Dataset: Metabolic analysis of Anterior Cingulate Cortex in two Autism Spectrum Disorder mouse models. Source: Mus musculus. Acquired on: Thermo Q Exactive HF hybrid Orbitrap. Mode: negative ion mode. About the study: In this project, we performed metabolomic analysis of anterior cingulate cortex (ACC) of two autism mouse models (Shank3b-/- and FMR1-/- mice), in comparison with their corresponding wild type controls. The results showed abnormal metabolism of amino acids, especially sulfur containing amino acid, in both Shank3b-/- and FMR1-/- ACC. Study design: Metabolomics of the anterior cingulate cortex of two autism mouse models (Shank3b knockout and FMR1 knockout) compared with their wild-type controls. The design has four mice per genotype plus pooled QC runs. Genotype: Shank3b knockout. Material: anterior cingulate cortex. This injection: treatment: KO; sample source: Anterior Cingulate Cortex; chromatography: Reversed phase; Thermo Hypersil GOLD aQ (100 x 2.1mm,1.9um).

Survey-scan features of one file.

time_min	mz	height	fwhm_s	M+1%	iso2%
14.87	146.0253	3.5e5	3	-	-
14.89	157.1239	4.8e5	4	-	-
14.89	834.5311	3.2e5	4	-	-
14.89	596.3583	7.5e5	4	-	-
14.89	729.3854	6.1e5	5	-	-
14.89	556.3192	5.6e5	7	-	-
14.91	652.2945	1.1e6	4	-	-
14.91	435.2531	9.7e5	7	-	-
14.91	385.2817	6.5e5	2	-	-
14.91	145.0917	5.1e5	3	-	-
14.92	901.6815	1.2e6	5	-	-
14.92	566.3477	1.1e6	6	-	-
14.92	630.3793	8.3e5	5	-	-
14.92	381.1606	6.7e5	5	-	-
14.92	568.4819	6.0e5	5	-	-
14.92	1106.8361	5.7e5	4	-	-
14.93	401.2899	1.1e6	6	-	-
14.93	391.2534	7.1e5	6	-	-
14.93	889.7279	5.3e5	3	-	-
14.93	661.4728	4.7e5	5	-	-
14.94	282.0255	7.2e5	3	-	-
14.94	795.5749	7.2e5	7	-	-
14.94	280.6113	6.8e5	5	-	-
14.94	280.4730	6.1e5	4	-	-
14.94	154.3672	4.6e5	5	-	-
14.95	604.4525	1.2e6	5	-	-
14.95	852.6135	1.0e6	5	-	-
14.95	679.4470	9.9e5	5	-	-
14.95	753.4674	8.2e5	5	-	-
14.95	631.4820	7.0e5	4	-	-
14.96	390.2690	7.4e5	7	-	-
14.96	191.0716	5.2e5	15	-	-
14.96	101.9341	4.8e5	20	-	-
14.97	415.2656	1.2e6	5	-	-
14.97	414.2699	1.1e6	7	-	-
14.97	611.5270	8.1e5	3	-	-
14.97	794.5727	8.0e5	17	-	-
14.97	204.0908	4.3e5	20	-	-
14.98	437.2897	9.7e5	6	-	-
14.98	952.6988	4.3e5	3	-	-
14.99	338.2167	1.2e6	4	-	-
14.99	465.2827	9.7e5	3	-	-
14.99	413.2689	8.3e5	4	-	-
14.99	174.9517	8.1e5	10	-	-
14.99	276.0545	5.9e5	5	-	-
14.99	443.2820	5.3e5	4	-	-
14.99	663.5373	5.0e5	2	-	-
14.99	479.1420	4.9e5	4	-	-
14.99	546.2831	4.8e5	3	-	-
14.99	468.2289	2.2e5	3	-	-
14.99	164.0396	1.6e5	5	-	-
15.00	153.0160	1.2e6	5	-	-
15.00	117.9292	1.1e6	40	-	-
15.00	158.9394	1.1e6	9	-	-
15.00	306.0465	1.0e6	10	-	-
15.00	232.0478	9.7e5	8	-	-
15.00	244.9549	9.1e5	4	-	-
15.00	152.0197	8.3e5	4	-	-
15.00	233.0434	8.0e5	6	-	-
15.00	216.0389	7.6e5	5	-	-
15.00	260.0464	6.8e5	5	-	-
15.00	340.2868	6.7e5	5	-	-
15.00	243.9586	6.5e5	6	-	-
15.00	230.9394	6.4e5	4	-	-
15.00	454.2561	6.4e5	11	-	-
15.00	231.0508	6.0e5	5	-	-
15.00	133.0098	5.9e5	5	-	-
15.00	176.0204	5.8e5	5	-	-
15.00	264.0346	5.7e5	6	-	-
15.00	307.0429	5.7e5	6	-	-
15.00	194.0309	5.2e5	5	-	-
15.00	380.1912	5.1e5	4	-	-
15.00	177.0167	4.5e5	5	-	-
15.00	203.9465	4.0e5	8	-	-
15.00	132.0134	3.8e5	5	-	-
15.00	229.9428	3.8e5	4	-	-
15.00	442.2847	3.8e5	3	-	-
15.00	235.0391	3.7e5	5	-	-
15.00	275.0581	3.4e5	4	-	-
15.00	190.0752	3.4e5	11	-	-
15.00	444.2447	3.4e5	3	-	-
15.00	647.3318	3.0e5	4	-	-
15.00	118.9273	3.0e5	6	-	-
15.00	258.9702	2.8e5	4	-	-
15.00	304.0526	2.7e5	4	-	-
15.00	203.0354	2.5e5	4	-	-
15.00	101.9246	2.5e5	11	-	-
15.02	136.8922	9.1e5	81	-	-
15.02	201.8596	6.4e5	5	-	-
15.02	161.9361	6.2e5	19	-	-
15.02	114.9345	5.2e5	6	-	-
15.02	131.9449	5.0e5	11	-	-
15.02	195.0271	4.7e5	6	-	-
15.02	141.9290	4.5e5	9	-	-
15.02	230.8700	4.4e5	6	-	-
15.02	197.0229	3.9e5	6	-	-
15.02	135.8953	3.2e5	5	-	-
15.02	198.8649	2.7e5	7	-	-
15.02	214.8601	2.3e5	5	-	-
15.02	421.1192	2.3e5	4	-	-
15.02	207.9793	1.8e5	70	-	-
15.02	132.9431	1.5e5	10	-	-
15.02	478.2964	1.4e5	5	-	-
15.02	507.1871	1.2e5	4	-	-
15.04	531.2318	8.2e5	9	39	-
15.04	456.2282	1.9e5	7	-	-
15.04	133.9241	1.4e5	16	-	-
15.04	457.2271	1.3e5	6	-	-
15.04	401.2355	1.1e5	6	-	-
15.05	453.2906	6.2e5	7	24	-
15.05	115.9436	4.2e5	10	-	-
15.05	319.2650	3.7e5	6	-	-
15.05	473.2071	3.0e5	8	-	-
15.05	758.3371	2.5e5	8	-	-
15.05	410.2489	2.2e5	11	-	-
15.05	634.3386	1.3e5	5	-	-
15.07	437.2690	3.9e5	8	-	-
15.07	485.2258	3.6e5	10	-	-
15.07	568.3635	3.5e5	7	27	-
15.07	115.8998	2.8e5	4	-	-
15.07	603.1619	1.4e5	5	-	-
15.07	399.1704	1.2e5	15	-	-
15.08	606.3800	5.4e5	7	41	-
15.08	115.9246	4.6e5	8	-	-
15.08	325.2761	1.9e5	6	-	-
15.08	363.2404	1.5e5	16	-	-
15.08	429.2302	1.3e5	5	-	-
15.10	415.3080	6.7e5	5	23	-
15.10	346.2478	3.4e5	19	-	-
15.10	497.3166	3.3e5	6	30	-
15.10	413.2899	2.5e5	5	-	-
15.10	389.2688	2.3e5	6	-	-
15.10	620.3590	1.7e5	6	-	-
15.10	432.2631	1.6e5	15	-	-
15.10	537.3224	1.4e5	6	-	-
15.10	333.2268	1.1e5	12	-	-
15.12	409.2461	7.9e5	16	-	-
15.12	541.3433	2.0e5	5	-	-
15.12	816.5790	1.9e5	21	-	-
15.12	287.2224	1.8e5	16	-	-
15.12	412.2936	1.4e5	4	-	-
15.12	301.2383	1.1e5	13	-	-
15.13	340.2325	7.6e5	6	22	-
15.13	596.3592	7.5e5	6	30	-
15.13	610.3764	2.6e5	6	-	-
15.13	316.7795	2.2e5	24	-	-
15.13	834.5073	2.0e5	6	59	-
15.13	296.2424	1.3e5	6	-	-
15.13	407.1910	1.2e5	8	-	-
15.13	652.3864	1.2e5	4	-	-
15.13	833.6104	1.1e5	13	-	-
15.15	844.6092	1.7e5	23	-	-
15.15	690.5103	1.6e5	10	-	-
15.15	578.3483	1.2e5	7	-	-
15.16	204.9429	6.7e5	82	-	-
15.16	546.3219	3.9e5	8	35	-
15.16	419.2596	1.6e5	5	-	-
15.16	580.2369	1.5e5	5	-	-
15.18	748.5313	5.8e5	14	47	17
15.18	407.3544	5.3e5	7	26	-
15.18	199.8516	2.0e5	29	-	-
15.18	564.3327	1.5e5	7	-	-
15.18	465.2472	1.3e5	9	-	-
15.18	379.2292	1.2e5	8	-	-
15.20	698.4269	4.0e5	6	-	-
15.20	443.0666	2.7e5	11	44	-
15.20	792.5795	2.6e5	21	49	-
15.20	832.6101	2.5e5	18	-	-
15.20	420.2437	1.9e5	15	-	-
15.20	386.1510	1.9e5	9	-	-
15.20	421.2398	1.8e5	14	-	-
15.20	538.3531	1.7e5	7	-	-
15.20	463.2527	1.6e5	13	-	-
15.20	567.4759	1.4e5	4	-	-
15.20	925.4798	1.1e5	8	-	-
15.20	670.4574	1.1e5	9	-	-
15.20	666.4004	1.1e5	13	-	-
15.21	744.5578	1.2e6	12	44	12
15.21	818.5947	8.3e5	22	47	-
15.21	387.1482	8.2e5	10	28	-
15.21	368.2637	4.5e5	6	24	-
15.21	712.4433	3.2e5	6	-	-
15.21	898.5109	2.5e5	13	50	-
15.21	419.2444	2.1e5	16	-	-
15.21	341.2705	2.0e5	6	-	-
15.21	592.3636	1.9e5	5	-	-
15.21	462.2550	1.4e5	13	-	-
15.21	680.4166	1.4e5	6	-	-
15.21	532.2585	1.3e5	9	-	-
15.21	904.5585	1.1e5	9	-	-
15.21	218.8529	1.1e5	13	-	-
15.23	431.1552	6.0e5	14	32	-
15.23	444.2443	4.6e5	12	-	-
15.23	217.8545	4.3e5	13	-	-
15.23	488.2512	3.8e5	11	-	-
15.23	375.2366	2.7e5	15	-	-
15.23	489.2481	2.6e5	14	42	-
15.23	487.2546	2.4e5	12	-	-
15.23	242.1768	2.1e5	6	-	-
15.23	418.2476	2.0e5	14	-	-
15.23	515.3537	1.6e5	5	-	-
15.23	341.1467	1.4e5	9	-	-
15.23	918.9907	1.2e5	11	-	-
15.23	378.2329	1.1e5	9	-	-
15.24	445.2408	4.2e5	14	46	-
15.24	430.1590	3.3e5	14	-	-
15.24	377.2325	2.6e5	17	-	-
15.24	778.5987	1.7e5	18	40	-
15.24	415.3224	1.4e5	4	-	-
15.24	366.2479	1.3e5	8	-	-
15.24	119.9248	1.3e5	69	-	-
15.26	239.2383	2.2e5	4	-	-
15.26	881.5189	1.4e5	8	-	-
15.26	949.5287	1.2e5	7	-	-
15.27	506.3264	4.7e5	6	-	-
15.27	373.2972	2.7e5	4	-	-
15.27	870.6257	2.0e5	17	68	-
15.27	376.2364	2.0e5	15	-	-
15.27	374.2402	1.9e5	13	-	-
15.27	671.4551	1.4e5	11	-	-
15.27	445.1713	1.3e5	14	-	-
15.29	284.9261	6.0e5	5	-	-
15.29	281.6171	5.9e5	5	-	-
15.29	636.3892	2.6e5	6	-	-
15.29	381.2628	2.1e5	7	-	-
15.29	764.3296	1.8e5	58	-	-
15.29	423.2618	1.7e5	28	-	-
15.29	341.2242	1.4e5	5	-	-
15.30	284.3541	1.3e6	8	-	-
15.30	589.5195	1.2e6	4	32	-
15.30	388.2933	1.2e6	6	-	-
15.30	337.2737	1.1e6	7	21	-
15.30	831.6783	1.1e6	5	59	29
15.30	459.2275	9.5e5	7	-	-
15.30	571.4952	9.4e5	6	41	-
15.30	508.3420	8.7e5	6	30	-
15.30	619.4811	7.4e5	6	46	-
15.30	460.2258	7.4e5	6	47	17
15.30	598.3746	6.2e5	7	40	-
15.30	473.1534	5.7e5	105	-	-
15.30	344.2862	5.5e5	6	-	-
15.30	909.6552	5.1e5	6	86	29
15.30	888.6260	3.7e5	27	77	24
15.30	684.4774	3.7e5	4	37	-
15.30	654.3099	3.5e5	6	57	-
15.30	686.3552	3.4e5	89	-	-
15.30	568.3625	3.3e5	7	-	-
15.30	677.5042	3.2e5	4	-	-
15.30	605.4652	3.1e5	6	43	-
15.30	393.2686	3.1e5	6	-	-
15.30	437.1982	2.9e5	6	-	-
15.30	570.4980	2.2e5	4	-	-
15.30	931.9972	2.0e5	12	-	-
15.30	284.7053	1.9e5	4	-	-
15.30	402.3090	1.7e5	6	-	-
15.30	388.2558	1.7e5	18	-	-
15.30	463.2843	1.6e5	4	-	-
15.30	145.5954	1.6e5	5	-	-
15.30	433.2596	1.6e5	19	-	-
15.30	417.2816	1.5e5	6	-	-
15.30	431.2318	1.4e5	6	-	-
15.30	622.3734	1.4e5	8	-	-
15.30	280.2374	1.3e5	30	-	-
15.30	854.5203	1.3e5	17	72	-
15.30	183.0305	1.3e5	35	-	-
15.30	971.5798	1.2e5	8	-	-
15.30	550.4046	1.2e5	9	-	-
15.30	257.1764	1.2e5	33	-	-
15.30	242.9622	1.2e5	17	-	-
15.32	437.2686	9.0e5	7	26	-
15.32	383.3542	4.5e5	4	-	-
15.32	745.3717	3.9e5	95	-	-
15.32	558.3338	2.8e5	4	-	-
15.32	115.8993	2.8e5	12	-	-
15.32	403.3057	2.6e5	6	-	-
15.32	683.4767	1.9e5	4	-	-
15.32	260.9566	1.9e5	90	-	-
15.32	432.2302	1.8e5	6	-	-
15.32	257.9745	1.4e5	14	-	-
15.32	145.5986	1.3e5	4	-	-
15.32	235.9804	1.1e5	7	-	-
15.34	427.3229	4.9e5	7	-	-
15.34	302.2940	2.7e5	8	-	-
15.34	541.3694	2.0e5	4	-	-
15.34	710.5587	1.8e5	8	-	-
15.34	760.5296	1.6e5	8	-	-
15.35	115.9241	4.0e5	5	-	-
15.37	810.5083	1.9e5	5	52	-
15.38	399.3127	6.9e5	5	30	-
15.38	265.2541	5.0e5	5	17	-
15.38	766.5412	2.9e5	9	-	-
15.38	309.3079	1.8e5	7	-	-
15.38	282.2806	1.4e5	5	-	-
15.38	132.9007	1.2e5	75	-	-
15.40	443.2486	5.8e5	6	-	-
15.40	197.6356	1.3e5	9	-	-
15.41	608.3959	6.4e5	6	30	13
15.41	409.2065	4.1e5	8	27	-
15.41	890.4682	3.9e5	9	64	28
15.41	363.2893	2.1e5	7	-	-
15.41	115.9162	1.7e5	15	-	-
15.41	311.2965	1.6e5	7	-	-
15.41	888.5368	1.6e5	8	-	-
15.41	529.2817	1.5e5	7	-	-
15.41	485.2446	1.3e5	7	-	-
15.41	872.5438	1.2e5	9	56	-
15.43	415.3054	5.8e5	6	22	-
15.43	391.2841	4.4e5	6	19	-
15.43	414.3094	2.7e5	6	-	-
15.43	857.6933	1.9e5	5	-	-
15.43	371.2978	1.9e5	6	-	-
15.43	486.2426	1.2e5	4	-	-
15.45	309.1882	3.6e5	3	-	-
15.45	585.1995	3.4e5	8	53	-
15.45	309.2974	3.3e5	5	-	-
15.45	485.2742	2.7e5	9	45	-
15.46	696.4903	5.1e5	10	51	14
15.46	115.9434	3.3e5	9	-	-
15.46	593.4112	2.5e5	19	43	-
15.46	590.5347	2.0e5	8	37	-
15.48	455.2513	2.1e5	25	-	-
15.48	610.5424	1.5e5	8	50	-
15.48	429.3405	1.2e5	5	-	-
15.48	936.5799	1.1e5	11	65	-
15.48	627.5341	1.1e5	8	-	-
15.49	600.5146	2.2e5	9	49	32
15.49	368.3179	1.9e5	5	-	-
15.49	779.9313	1.3e5	6	86	-
15.51	809.9417	1.1e5	4	83	-
15.52	857.5217	7.2e5	18	48	16
15.54	716.5264	1.1e6	10	44	12
15.56	297.2808	6.6e5	9	22	-
15.59	163.8409	2.6e5	59	-	-
15.59	274.9724	1.6e5	97	-	-
15.59	786.5093	1.3e5	6	57	-
15.62	882.5291	2.2e5	17	-	-
15.63	804.6156	6.2e5	19	50	-
15.63	310.2761	5.9e5	5	19	-
15.63	769.5054	2.6e5	13	59	-
15.63	165.8379	2.5e5	55	-	-
15.63	848.5705	1.2e5	7	48	-
15.65	736.5761	2.7e5	12	51	-
15.68	323.2966	3.5e5	7	21	-
15.68	862.5636	1.4e5	12	81	-
15.71	912.5738	3.1e5	10	49	23
15.71	115.8991	2.5e5	12	-	-
15.71	115.9161	1.1e5	11	-	-
15.72	832.5162	2.4e5	16	55	-
15.73	685.3540	4.9e5	101	-	-
15.73	763.3280	2.6e5	93	-	-
15.73	361.3122	2.2e5	7	27	-
15.73	773.5869	1.3e5	8	62	-
15.74	883.5374	8.0e5	16	53	20
15.74	772.9376	1.5e5	14	-	-
15.74	687.3533	1.4e5	95	34	-
15.77	866.4673	2.3e5	9	56	23
15.77	872.5713	1.2e5	7	60	-
15.79	817.6467	1.9e5	14	48	-
15.79	401.3282	1.4e5	5	-	-
15.79	267.2700	1.3e5	4	-	-
15.80	746.3738	1.9e5	96	-	-
15.80	115.8995	1.8e5	9	-	-
15.82	801.9448	4.2e5	16	93	-
15.82	771.9338	4.2e5	14	74	-
15.82	208.9220	1.5e5	68	-	-
15.82	765.3265	1.2e5	81	48	-
15.83	858.6697	1.5e5	10	54	-
15.85	798.6493	3.2e5	11	54	14
15.85	688.4062	3.1e5	55	-	-
15.86	931.9992	3.8e5	23	62	-
15.86	474.1546	1.5e5	97	-	-
15.86	1256.9330	1.5e5	5	-	-
15.92	931.4974	3.6e5	26	-	-
15.93	742.5420	8.5e5	11	44	13
15.93	465.3077	3.5e5	24	27	-
15.93	838.5643	3.2e5	21	53	17
15.93	644.5044	2.7e5	13	39	-
15.93	770.6171	1.7e5	7	44	-
15.93	675.4956	1.4e5	18	46	-
15.94	836.6030	3.9e5	30	48	-
15.94	888.5783	1.6e5	9	73	50
15.94	702.5466	1.2e5	9	-	-
15.98	864.5083	2.4e5	16	-	-
15.98	648.4712	1.8e5	17	-	-
15.98	239.0603	1.7e5	45	-	-
15.98	874.5816	1.1e5	16	-	-
15.99	809.5772	5.5e5	16	27	-
16.01	1089.9826	1.3e5	21	154	-
16.03	808.5742	1.2e6	16	-	-
16.03	647.4677	4.6e5	17	-	-
16.03	896.6423	2.9e5	14	-	-
16.03	628.3834	2.4e5	59	-	-
16.03	795.5907	2.3e5	15	-	-
16.03	718.5416	2.1e5	17	-	-
16.03	732.5577	1.3e5	18	-	-
16.04	336.3282	9.1e5	6	25	-
16.04	414.1879	2.8e5	81	-	-
16.06	674.5153	1.6e5	8	-	-
16.07	363.3278	3.5e5	6	24	-
16.07	897.6458	1.4e5	16	33	-
